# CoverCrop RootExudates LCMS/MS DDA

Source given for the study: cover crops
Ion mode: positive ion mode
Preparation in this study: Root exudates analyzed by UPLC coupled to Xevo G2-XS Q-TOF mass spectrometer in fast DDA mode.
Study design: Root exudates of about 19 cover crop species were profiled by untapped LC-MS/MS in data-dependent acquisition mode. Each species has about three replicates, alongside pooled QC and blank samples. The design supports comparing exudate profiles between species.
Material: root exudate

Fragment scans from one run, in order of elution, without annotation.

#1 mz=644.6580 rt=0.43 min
139.9145(362);
240.8662(999);
341.8173(176)

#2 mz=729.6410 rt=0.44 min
139.9162(234);
240.8664(999);
325.8463(169);
341.8184(490);
426.7955(108);
442.7680(77)

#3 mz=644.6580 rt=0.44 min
139.9144(348);
139.9219(117);
240.8666(999);
341.8206(190)

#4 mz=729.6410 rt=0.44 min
139.9177(398);
240.8657(999);
325.8485(141);
341.8185(449);
426.7836(52);
426.8000(227);
442.7704(90);
630.0654(46)

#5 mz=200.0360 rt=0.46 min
70.0285(136);
85.0403(104);
96.0082(304);
109.0408(245);
109.0764(118);
113.0354(108);
137.0350(999);
154.0617(223);
155.0474(59);
183.0422(131)

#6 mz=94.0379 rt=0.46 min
50.0176(124);
53.0389(209);
67.0565(158);
77.0443(53);
78.0309(268);
78.0349(252);
78.0410(58);
79.0426(999);
80.0495(96);
92.0517(49)

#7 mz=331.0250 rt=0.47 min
96.0454(176);
113.0346(137);
120.0419(162);
120.0483(213);
138.0557(377);
154.0614(303);
166.0511(547);
183.0412(999);
184.0611(187);
232.0734(421)

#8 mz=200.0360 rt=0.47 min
70.0301(250);
85.0405(154);
96.0083(317);
109.0407(344);
109.0764(756);
113.0351(142);
137.0344(999);
154.0617(296);
155.0813(164);
183.0461(126)

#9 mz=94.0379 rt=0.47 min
51.0222(189);
67.0524(145);
67.0566(169);
67.0627(145);
78.0318(461);
78.0377(126);
79.0428(999);
80.0495(305);
92.0523(92)

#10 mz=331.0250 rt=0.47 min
120.0456(363);
138.0541(212);
154.0620(184);
163.0515(157);
166.0493(400);
166.0574(160);
183.0407(999);
184.0609(266);
187.0733(263);
232.0740(417)

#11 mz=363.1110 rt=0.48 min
97.0311(91);
112.0789(107);
134.0605(77);
156.0665(999);
157.0693(82);
158.0823(118);
162.0556(87);
192.0655(110);
202.0720(559);
208.0622(573)

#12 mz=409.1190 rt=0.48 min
81.0327(88);
111.0435(206);
156.0663(632);
158.0797(96);
162.0573(183);
202.0719(619);
206.0461(142);
208.0605(999);
224.0547(130);
252.0533(341)

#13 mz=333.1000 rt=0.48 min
81.0363(133);
112.0764(118);
134.0609(172);
156.0654(999);
158.0838(75);
162.0565(89);
164.0713(93);
202.0696(145);
202.0814(77);
208.0576(151)

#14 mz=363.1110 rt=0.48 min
97.0270(98);
112.0765(99);
114.0569(83);
152.0600(134);
156.0656(999);
158.0805(91);
162.0536(107);
202.0734(623);
208.0617(644);
214.1436(142)

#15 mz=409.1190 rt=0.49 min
111.0444(186);
112.0767(139);
156.0657(509);
162.0564(207);
180.0644(119);
202.0718(503);
206.0491(146);
208.0620(999);
224.0549(104);
252.0514(272)

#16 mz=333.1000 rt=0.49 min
81.0353(332);
114.0598(88);
128.0735(82);
156.0652(999);
162.0529(140);
164.0706(99);
180.0656(82);
202.0695(189);
202.0775(96);
208.0612(156)

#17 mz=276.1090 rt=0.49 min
112.0383(166);
114.0560(576);
127.0402(181);
138.0547(151);
142.0498(274);
156.0657(999);
164.1073(160);
212.1323(212);
230.1335(191);
230.1438(435)

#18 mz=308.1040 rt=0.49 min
72.0840(92);
111.0445(93);
114.0925(87);
126.0578(104);
150.0903(208);
196.0968(95);
226.1059(275);
226.1157(187);
244.1191(999);
272.1138(221)

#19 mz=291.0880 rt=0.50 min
84.0451(159);
96.0415(97);
112.1145(153);
114.0549(214);
128.0662(63);
128.0793(57);
140.0760(49);
142.0509(166);
156.0659(999);
177.0940(51)

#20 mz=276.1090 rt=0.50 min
97.0239(172);
98.0964(304);
112.0404(228);
112.0464(265);
132.1069(198);
142.0491(163);
156.0663(999);
212.1213(226);
212.1318(332);
230.1391(698)

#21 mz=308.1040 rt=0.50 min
111.0525(99);
114.0913(97);
126.0570(100);
150.0910(249);
156.0707(157);
196.0954(104);
226.1065(442);
226.1223(122);
244.1197(999);
272.1115(163)

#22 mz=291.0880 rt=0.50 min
68.0488(137);
84.0519(237);
98.0611(184);
112.1124(140);
114.0564(404);
128.0686(201);
142.0502(294);
156.0669(999);
157.0677(118);
227.1120(139)

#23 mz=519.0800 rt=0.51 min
116.0374(44);
180.0203(999);
181.0285(101);
222.0255(95);
222.0358(382);
246.0360(46)

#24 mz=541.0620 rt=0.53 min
219.1008(381);
253.0109(551);
257.0645(508);
323.0286(602);
366.0359(693);
379.0320(999);
421.0505(508);
425.0758(271);
426.0628(754);
440.0385(305)

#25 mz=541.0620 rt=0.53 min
118.0838(450);
241.0890(381);
301.0302(318);
315.0682(635);
323.0283(531);
362.8416(312);
366.0295(496);
379.0315(738);
426.0648(999);
428.0570(323)

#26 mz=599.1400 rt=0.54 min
185.0384(53);
185.0516(65);
186.0473(58);
311.0730(999);
311.0891(349);
312.0777(112);
312.1030(61);
411.8702(62);
424.0342(43);
599.1409(44)

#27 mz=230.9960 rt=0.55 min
72.0446(797);
83.0874(108);
85.0296(218);
94.0702(204);
114.0556(399);
132.0609(166);
132.0704(529);
144.0858(108);
214.1434(999);
214.1511(509)

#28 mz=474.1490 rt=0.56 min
86.0983(67);
97.0289(174);
210.1232(82);
214.0611(127);
241.0763(73);
257.0433(242);
257.0579(143);
302.0262(90);
319.0163(112);
327.1223(999)

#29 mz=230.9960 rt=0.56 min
70.0678(131);
72.0439(309);
83.0865(298);
85.0273(123);
114.0556(568);
123.0845(169);
131.0612(123);
132.0677(603);
214.1447(999);
214.1549(584)

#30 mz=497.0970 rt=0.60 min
149.9967(185);
215.0700(102);
219.1068(74);
241.0835(108);
279.0284(999);
279.0417(208);
279.0940(222);
335.1223(74);
339.0901(256);
374.0434(145)

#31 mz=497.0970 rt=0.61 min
150.0015(183);
200.0305(84);
219.1167(201);
241.0833(125);
247.0509(109);
279.0325(999);
279.0917(196);
285.0579(102);
317.0840(122);
335.1082(147)

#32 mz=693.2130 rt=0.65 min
219.1001(85);
257.0391(51);
386.0889(102);
475.1359(999);
476.1359(227)

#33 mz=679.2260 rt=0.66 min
202.0779(82);
354.0857(45);
383.9693(47);
385.1559(66);
443.1396(155);
444.1557(51);
461.1151(101);
461.1466(999);
462.1512(222);
485.0278(64)

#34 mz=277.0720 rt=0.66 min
84.0432(110);
96.0393(58);
96.0449(73);
114.0557(800);
128.0685(107);
142.0504(391);
142.0587(76);
156.0652(999);
157.0689(68);
202.0730(80)

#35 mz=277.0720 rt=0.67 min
84.0452(167);
96.0447(150);
96.0547(47);
114.0558(708);
115.0603(48);
142.0522(517);
156.0659(999);
157.0692(57);
202.0736(52);
260.1483(68)

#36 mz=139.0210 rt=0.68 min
66.0343(146);
84.9607(104);
93.0464(999);
94.0396(48);
94.0517(70);
95.0596(58);
97.0497(45);
121.0392(222);
121.0537(56)

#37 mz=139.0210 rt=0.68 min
67.0293(98);
70.0404(75);
93.0436(999);
93.0519(134);
94.0454(124);
95.0726(75);
121.0402(192)

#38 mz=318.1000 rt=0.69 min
84.0437(262);
90.0571(238);
128.0673(239);
130.0502(254);
156.0648(999);
156.0738(771);
165.0665(501);
183.0750(532);
183.0860(379);
202.0752(245)

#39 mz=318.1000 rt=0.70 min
84.0451(208);
128.0682(183);
128.0753(140);
130.0502(151);
138.0544(135);
156.0656(999);
165.0660(266);
183.0774(299);
184.0623(111);
202.0723(182)

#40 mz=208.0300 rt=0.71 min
81.0359(109);
91.0570(138);
94.0277(436);
94.0344(160);
106.0644(286);
106.0710(164);
107.0519(137);
116.0509(124);
134.0560(316);
134.0633(999)

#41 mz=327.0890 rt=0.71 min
112.0750(85);
125.0247(110);
127.0476(91);
156.0656(999);
164.0655(72);
164.0761(80);
183.0413(115);
192.0629(111);
192.0769(62);
202.0704(324)

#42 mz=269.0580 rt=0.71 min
70.0274(59);
109.0386(97);
111.0555(131);
113.0331(171);
113.0388(105);
136.0635(68);
137.0338(999);
138.0419(56);
139.0504(81);
154.0607(153)

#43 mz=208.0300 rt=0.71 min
79.0561(116);
84.9582(115);
91.0564(281);
94.0262(184);
94.0308(596);
95.0155(130);
96.0486(104);
106.0643(370);
134.0598(999);
134.0697(430)

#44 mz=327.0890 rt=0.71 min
125.0299(87);
127.0511(85);
140.0419(169);
156.0668(999);
164.0810(77);
183.0420(120);
192.0633(80);
202.0695(286);
238.0683(167);
284.0859(89)

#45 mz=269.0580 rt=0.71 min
96.0130(59);
111.0535(124);
111.0608(84);
113.0354(76);
113.0414(57);
136.0597(60);
137.0360(999);
154.0553(82);
154.0639(251);
164.0499(51)

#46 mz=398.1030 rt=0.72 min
102.0519(113);
102.0579(76);
145.0974(62);
156.0851(93);
187.0733(999);
189.0890(437);
189.0986(98);
198.0864(80);
200.0760(62);
216.0943(72)

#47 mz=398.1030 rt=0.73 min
102.0577(142);
143.0803(74);
154.0626(122);
183.0434(71);
187.0734(999);
188.0784(70);
189.0858(492);
190.1047(105);
216.0939(153);
352.1296(65)

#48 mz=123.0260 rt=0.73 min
53.0401(67);
78.0342(999);
80.0492(999);
80.0539(301);
81.0653(47)

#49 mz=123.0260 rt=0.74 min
78.0353(389);
80.0506(999)

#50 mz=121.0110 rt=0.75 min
66.0345(253);
66.0386(87);
93.0449(999);
93.0505(302);
94.0490(86)

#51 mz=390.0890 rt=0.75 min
111.0456(67);
120.0473(261);
164.0288(98);
166.0528(207);
183.0408(177);
196.0549(70);
217.0730(69);
228.0880(999);
242.0659(98);
242.0779(87)

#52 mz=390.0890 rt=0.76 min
120.0476(178);
166.0499(183);
183.0359(140);
228.0822(556);
228.0918(999);
229.0875(147);
229.1028(128);
242.0646(101);
278.0772(166);
341.0897(111)

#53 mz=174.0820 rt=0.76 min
67.0554(206);
82.0692(228);
84.0815(429);
91.0531(296);
108.0832(103);
110.0973(755);
111.0789(375);
128.0484(198);
128.1033(405);
128.1108(999)

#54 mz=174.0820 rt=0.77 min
77.0430(189);
81.0632(106);
82.0708(122);
84.0810(443);
91.0536(168);
110.0926(290);
110.0997(411);
128.1068(999);
128.1143(211);
129.1086(214)

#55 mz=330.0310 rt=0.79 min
84.0457(68);
94.0346(120);
134.1559(60);
136.0607(999);
136.0678(322);
137.0609(220);
152.0844(61);
157.0724(63);
224.0482(82);
228.9890(88)

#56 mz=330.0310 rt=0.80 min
98.9850(88);
98.9937(101);
119.0358(113);
124.0775(119);
134.0674(147);
136.0567(742);
136.0642(999);
154.1508(76);
157.0020(88);
241.0946(90)

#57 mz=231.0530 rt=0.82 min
68.0530(85);
83.0883(113);
85.0281(195);
96.0516(72);
114.0569(247);
114.0617(87);
132.0668(736);
149.0091(121);
172.0954(80);
214.1448(999)

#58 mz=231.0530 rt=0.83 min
72.0447(308);
85.0262(79);
85.0345(171);
98.0594(61);
109.0827(55);
114.0569(432);
124.0454(93);
132.0658(806);
149.0083(93);
214.1450(999)

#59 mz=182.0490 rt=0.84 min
91.0544(999);
91.0621(222);
95.0502(496);
97.9671(198);
100.9312(117);
107.0455(111);
119.0511(495);
123.0429(279);
123.0542(103);
136.0792(115)

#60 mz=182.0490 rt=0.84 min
56.9405(115);
91.0522(999);
91.0582(664);
95.0490(322);
97.9652(171);
97.9766(602);
100.9316(245);
119.0518(670);
123.0451(256);
136.0775(417)

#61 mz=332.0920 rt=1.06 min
101.0094(703);
108.0160(392);
110.0112(952);
122.0132(660);
131.0155(849);
140.0227(423);
143.0156(490);
161.0312(539);
184.0492(414);
247.0492(999)

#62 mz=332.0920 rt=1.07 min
122.0113(436);
122.0169(466);
124.0272(527);
125.0189(391);
129.0191(364);
131.0161(371);
143.0162(522);
161.0269(650);
170.9981(776);
247.0485(999)

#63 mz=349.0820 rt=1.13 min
122.0037(235);
150.0398(173);
152.1152(121);
205.0676(194);
205.0746(121);
205.9710(279);
287.0977(247);
287.1123(999);
287.1241(345);
289.0897(286)

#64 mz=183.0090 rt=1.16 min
56.9453(119);
97.9704(999);
100.9346(268);
120.0474(151);
124.8901(107);
124.8975(295);
148.0378(145);
148.0451(148);
164.9872(105);
167.0073(114)

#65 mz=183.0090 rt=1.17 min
56.9463(141);
97.9684(999);
97.9762(189);
98.9762(144);
100.9300(124);
100.9658(121);
102.0150(109);
124.8979(273);
148.0442(426);
166.0180(109)

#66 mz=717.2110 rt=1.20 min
268.0863(49);
311.0711(316);
312.0858(68);
359.0674(62);
426.0854(81);
429.1345(999);
430.1346(197);
430.1589(69);
441.5371(59);
681.2040(101)

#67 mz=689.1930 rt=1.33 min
100.1167(228);
156.0660(251);
283.1310(239);
297.1084(228);
415.9663(228);
518.0426(251);
521.1693(239);
545.0406(273);
671.1957(342);
689.1962(999)

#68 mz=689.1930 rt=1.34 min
223.8806(290);
358.1535(348);
389.0872(999);
393.0907(478);
436.0124(565);
497.9832(362);
592.7342(290);
626.0487(304);
643.0863(362);
654.0181(463)

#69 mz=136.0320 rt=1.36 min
92.0261(178);
94.0382(41);
119.0359(999);
120.0398(62)

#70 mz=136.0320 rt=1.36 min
92.0243(179);
94.0426(58);
119.0354(999)

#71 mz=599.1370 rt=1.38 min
185.0423(115);
188.9860(102);
288.0132(50);
311.0733(999);
311.0884(215);
312.0833(162);
333.0150(89);
408.0704(49);
483.1505(52);
505.1286(50)

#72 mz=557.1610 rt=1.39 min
132.0289(96);
174.0380(586);
253.0831(68);
281.0106(77);
290.0846(999);
294.0757(65);
322.9592(96);
365.0082(86);
366.0720(89);
385.0341(126)

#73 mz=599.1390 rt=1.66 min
149.0261(129);
185.0429(43);
311.0767(999);
312.0791(110);
403.4951(78)

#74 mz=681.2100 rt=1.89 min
277.0741(272);
282.0755(565);
327.0435(212);
349.0352(222);
441.1025(374);
512.1421(232);
523.1659(999);
524.1810(242);
611.1213(353);
616.8885(222)

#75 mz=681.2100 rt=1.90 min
132.0863(56);
290.0616(51);
359.9716(63);
418.1190(54);
456.1125(49);
487.8785(59);
523.1698(206);
524.1880(59);
588.9730(80);
681.2187(999)

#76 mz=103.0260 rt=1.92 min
50.0130(82);
50.0192(125);
51.0182(48);
77.0399(999);
78.0426(77)

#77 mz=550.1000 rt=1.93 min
112.0500(256);
112.0581(999);
215.1390(298);
236.0218(277);
244.1561(257);
295.1049(298);
370.1713(257);
370.1881(486);
475.1021(416);
532.2379(479)

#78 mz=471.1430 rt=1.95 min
156.0636(274);
202.0716(999);
208.0621(107);
256.0840(165);
258.9955(86);
270.1111(266);
310.0644(281);
314.9726(70);
340.1024(63);
418.1221(223)

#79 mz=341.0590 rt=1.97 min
128.0738(131);
152.0305(120);
168.0515(123);
179.9591(143);
180.9601(119);
197.9647(999);
252.0457(123);
270.0602(187);
278.1052(224);
301.0733(255)

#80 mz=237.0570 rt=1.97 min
94.0673(317);
118.0659(733);
119.0674(207);
120.0466(272);
128.0559(195);
132.0449(273);
136.0754(393);
146.0602(999);
147.0665(180);
148.0383(114)

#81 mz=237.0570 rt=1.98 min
91.0563(95);
94.0676(252);
108.9688(101);
118.0645(632);
120.0434(171);
120.0505(278);
136.0776(143);
146.0583(999);
146.0680(455);
174.0573(213)

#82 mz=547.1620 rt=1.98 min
130.0480(154);
219.1022(999);
220.0975(132);
238.1022(178);
241.0658(151);
312.0717(111);
329.0972(591);
338.0908(108);
386.1132(160);
397.2180(126)

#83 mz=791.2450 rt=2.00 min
402.9254(29);
426.0951(30);
527.1816(34);
600.1134(34);
612.5402(30);
616.1058(35);
702.6930(28);
738.2546(30);
775.2620(30);
791.2481(999)

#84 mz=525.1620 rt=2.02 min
120.0791(428);
202.0710(767);
239.0305(410);
242.0554(642);
263.1060(428);
281.0193(517);
287.0101(428);
311.0812(464);
358.1897(999);
376.9807(428)

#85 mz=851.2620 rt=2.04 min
375.1337(29);
454.1997(38);
493.0864(28);
545.1672(53);
545.5329(59);
549.0938(28);
556.4679(33);
609.3198(112);
629.8980(30);
851.2651(999)

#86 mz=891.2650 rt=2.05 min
426.0881(91);
551.0646(39);
552.4401(56);
552.4823(68);
553.0355(29);
590.1725(30);
636.1552(29);
726.0706(32);
811.3507(56);
891.2665(999)

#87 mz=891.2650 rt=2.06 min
219.1004(41);
265.0748(43);
435.1629(57);
681.0732(55);
696.1257(43);
727.1342(61);
747.0314(88);
763.1053(45);
803.0066(43);
891.2641(999)

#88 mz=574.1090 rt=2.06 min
88.0270(75);
136.0635(999);
154.0625(116);
170.0874(101);
233.1236(140);
270.1093(75);
305.0838(89);
315.0810(83);
486.1751(89);
507.0432(116)

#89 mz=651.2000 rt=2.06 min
149.0299(73);
172.0406(91);
311.0733(937);
311.0901(142);
312.0765(214);
326.0841(181);
363.1289(999);
364.1341(91);
444.0688(85);
569.5712(82)

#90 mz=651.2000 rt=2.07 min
152.0581(297);
177.0390(100);
311.0735(999);
311.0896(243);
312.0753(117);
312.0946(91);
363.1259(352);
363.1440(274);
364.1278(127);
471.2138(72)

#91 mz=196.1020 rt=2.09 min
136.9610(133);
160.1125(748);
162.0913(455);
163.0984(384);
166.0888(291);
178.1235(999);
180.1006(419);
181.1061(437);
181.1193(163);
182.1160(171)

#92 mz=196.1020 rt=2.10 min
92.9717(184);
134.1003(439);
160.1083(471);
160.1169(543);
162.0932(332);
163.0998(413);
166.0879(256);
178.1245(999);
180.1049(236);
181.1158(223)

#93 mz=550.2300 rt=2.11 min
311.0740(313);
370.1892(318);
374.0169(318);
374.1672(471);
445.0507(365);
514.2195(465);
514.2383(341);
515.2467(319);
532.2438(999);
533.2430(351)

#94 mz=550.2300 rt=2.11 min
200.0797(183);
226.1516(128);
226.1607(144);
250.1377(136);
280.1314(264);
320.8509(136);
408.1112(128);
514.2164(226);
514.2405(451);
532.2344(999)

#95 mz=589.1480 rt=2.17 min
185.0536(129);
311.0699(999);
311.0838(849);
362.1024(227);
418.1758(71);
441.1418(187);
453.5356(73);
484.0343(67);
489.1746(76);
509.2395(78)

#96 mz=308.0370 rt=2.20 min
85.0320(68);
139.0530(62);
164.9866(999);
164.9935(391);
165.9911(96);
169.0260(78);
183.0363(53);
226.0128(55);
267.1082(63);
291.0203(112)

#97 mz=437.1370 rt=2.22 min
149.0128(238);
209.0317(999);
233.0365(600);
245.0350(201);
275.0371(776);
275.0453(349);
276.0524(411);
311.0550(527);
311.0703(679);
312.0698(231)

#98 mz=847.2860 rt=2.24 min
208.0622(95);
297.1071(999);
297.1194(334);
298.1203(110);
315.1188(133);
333.1335(149);
351.1483(136);
829.2980(113);
830.2949(137);
847.2924(276)

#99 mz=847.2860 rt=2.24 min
208.0562(55);
208.0647(127);
297.1106(999);
298.1092(70);
333.1220(58);
333.1380(143);
351.1478(65);
811.2717(98);
829.2815(143);
847.2849(309)

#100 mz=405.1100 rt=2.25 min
118.0896(120);
154.0546(116);
244.1575(999);
249.1328(137);
261.0937(98);
303.1225(112);
324.0056(102);
343.1333(246);
343.1472(135);
344.1390(94)

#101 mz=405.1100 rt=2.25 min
127.0406(233);
156.0638(278);
211.0283(198);
217.9866(267);
244.1565(999);
261.0971(294);
303.1068(252);
324.1068(191);
343.1358(482);
343.1520(353)

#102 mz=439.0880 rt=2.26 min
201.0088(278);
209.0134(95);
247.0493(999);
247.0626(608);
248.0588(112);
333.0940(82);
335.1059(132);
369.1897(100);
380.1513(83);
393.1103(78)

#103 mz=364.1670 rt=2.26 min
132.0682(88);
214.1453(999);
215.1482(90);
232.1549(208);
268.0986(44);
346.1844(182);
346.1999(72)

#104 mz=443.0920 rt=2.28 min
156.0652(239);
184.0762(122);
185.0428(116);
239.0727(155);
246.0926(152);
311.0732(221);
317.0882(999);
318.0929(247);
377.1448(113);
379.0081(119)

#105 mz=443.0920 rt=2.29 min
112.0810(172);
147.0107(124);
187.1192(179);
192.0691(117);
245.1223(102);
282.0368(108);
296.1371(150);
311.0768(188);
317.0853(999);
318.1942(144)

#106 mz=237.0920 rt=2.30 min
91.0579(136);
103.0561(258);
120.0812(999);
133.9204(128);
146.0688(130);
150.0335(122);
158.0829(116);
160.0468(122);
175.0806(201);
191.1203(145)

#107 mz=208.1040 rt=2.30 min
72.0462(47);
84.9605(999);
85.9617(74);
103.0552(208);
105.0607(48);
121.0688(203);
134.0581(59);
138.9672(52);
149.0546(56);
149.0643(78)

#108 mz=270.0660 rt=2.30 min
86.0559(137);
93.0729(98);
104.0687(96);
121.0289(96);
149.0236(999);
164.9930(112);
183.0440(82);
185.0650(156);
206.0389(268);
220.0785(128)

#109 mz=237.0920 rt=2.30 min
103.0521(162);
103.0613(164);
106.9618(138);
120.0818(999);
122.0206(138);
128.0758(143);
135.0070(130);
146.0588(166);
146.1007(262);
202.0967(156)

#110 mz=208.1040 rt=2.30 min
84.0497(79);
84.9579(361);
84.9634(999);
103.0528(101);
107.0492(122);
120.9526(128);
121.0695(135);
146.1080(115);
149.0618(77);
175.1132(88)

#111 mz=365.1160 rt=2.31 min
183.0371(146);
205.0718(232);
215.1463(204);
222.0854(260);
222.0952(171);
232.1564(207);
250.0759(145);
251.0644(999);
254.1521(150);
268.0938(574)

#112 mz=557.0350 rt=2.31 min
170.0244(208);
201.0035(193);
298.0370(213);
332.0648(206);
366.0340(203);
382.0103(287);
395.1471(222);
407.0414(188);
513.0634(999);
540.1376(213)

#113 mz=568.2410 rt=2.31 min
133.0507(260);
178.1264(686);
231.1182(242);
244.1522(526);
245.1586(331);
307.1230(355);
370.1803(290);
417.9756(443);
550.2455(999);
551.2521(591)

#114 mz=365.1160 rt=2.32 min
153.0637(224);
153.0785(181);
155.0434(233);
155.0509(205);
222.0926(420);
250.0830(266);
251.0683(614);
251.0786(188);
268.0882(436);
268.0982(999)

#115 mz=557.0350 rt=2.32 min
171.0206(429);
224.0807(400);
298.1458(591);
378.2011(486);
381.9958(658);
382.0118(419);
412.0604(477);
513.0551(535);
513.0744(999);
514.0719(827)

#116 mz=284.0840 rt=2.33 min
86.0620(83);
87.0476(202);
104.0729(138);
107.0566(83);
135.0461(96);
149.0219(94);
149.0294(151);
152.0706(149);
181.0519(999);
224.1040(145)

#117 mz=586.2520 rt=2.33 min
136.0602(55);
192.0451(55);
244.1483(302);
244.1616(601);
244.1740(108);
543.0891(57);
551.2632(66);
568.2643(999);
569.2491(74);
569.2681(157)

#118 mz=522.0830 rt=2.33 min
88.0433(237);
181.0238(212);
182.0192(742);
183.0217(999);
224.0219(160);
225.0287(239);
225.0416(209);
295.0389(344);
342.0381(277);
462.0416(242)
